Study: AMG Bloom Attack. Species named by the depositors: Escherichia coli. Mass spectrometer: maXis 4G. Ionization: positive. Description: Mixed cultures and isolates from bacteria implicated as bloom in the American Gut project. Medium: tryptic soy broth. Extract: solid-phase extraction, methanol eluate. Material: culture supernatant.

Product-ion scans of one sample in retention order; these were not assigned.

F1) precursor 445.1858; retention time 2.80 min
Top, 50-100%: 136.0570 229.1244 383.1786 235.1134
High, 15-50%: 399.1489 217.1051 245.0957 155.0613 263.1046
Mid, 4-15%: 286.1392

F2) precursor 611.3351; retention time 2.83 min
Top, 50-100%: 245.1083
High, 15-50%: 197.1236 169.1297 296.1909 583.3125
Mid, 4-15%: 120.0776 86.0936 246.1117 229.1496 217.1292

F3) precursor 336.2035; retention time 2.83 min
Top, 50-100%: 120.0777
High, 15-50%: 86.0937 171.1458 132.0981 199.1385 294.1765
Mid, 4-15%: 183.1252 279.1667 126.0528 195.1128

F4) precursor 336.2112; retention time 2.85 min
Top, 50-100%: 120.0803 86.0964 234.1245 132.1024
High, 15-50%: 171.1492 183.1311 296.1974 199.1418 212.1213
Mid, 4-15%: 197.1285

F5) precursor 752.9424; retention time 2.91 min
Top, 50-100%: 360.1918
High, 15-50%: 263.1388 361.1944
Mid, 4-15%: 183.1493 211.1436 264.1409 409.2440 195.1134 197.1274
Low, 0-4%: 308.1966

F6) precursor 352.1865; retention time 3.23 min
Top, 50-100%: 235.1077 179.1177
High, 15-50%: 352.1866
Mid, 4-15%: 236.1113 123.0538 194.1145 180.1189 84.0435 105.0703
Low, 0-4%: 278.1796

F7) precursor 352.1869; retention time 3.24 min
Top, 50-100%: 235.1074
High, 15-50%: 352.1863 179.1172
Mid, 4-15%: 236.1101 194.1152 123.0562 161.1077 279.2050
Low, 0-4%: 120.0823 150.0878

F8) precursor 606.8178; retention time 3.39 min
Top, 50-100%: 230.1116
High, 15-50%: 136.0745 365.2161 344.1823
Mid, 4-15%: 594.3276 231.1190 217.1314 337.2200 583.3187 183.1466

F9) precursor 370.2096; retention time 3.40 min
Top, 50-100%: 273.1334 301.1298 229.1532
High, 15-50%: 178.0596 206.0538 183.1481 274.1391
Mid, 4-15%: 86.0957 207.0572 188.0459

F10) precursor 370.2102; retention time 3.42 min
Top, 50-100%: 273.1335 229.1535 301.1286
High, 15-50%: 178.0606 183.1490 86.0962 206.0539
Mid, 4-15%: 274.1385 211.1463 302.1328

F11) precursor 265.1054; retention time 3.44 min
Top, 50-100%: 265.1068
High, 15-50%: 84.0789 120.0802
Mid, 4-15%: 110.0778 210.1138 224.2408 152.0986 156.0462 80.9329 109.0475

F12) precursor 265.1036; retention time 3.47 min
Top, 50-100%: 265.1009
High, 15-50%: 207.1225
Mid, 4-15%: 135.0906 166.0970 164.0735 104.9891 214.0232 244.1087 87.0987 105.0689
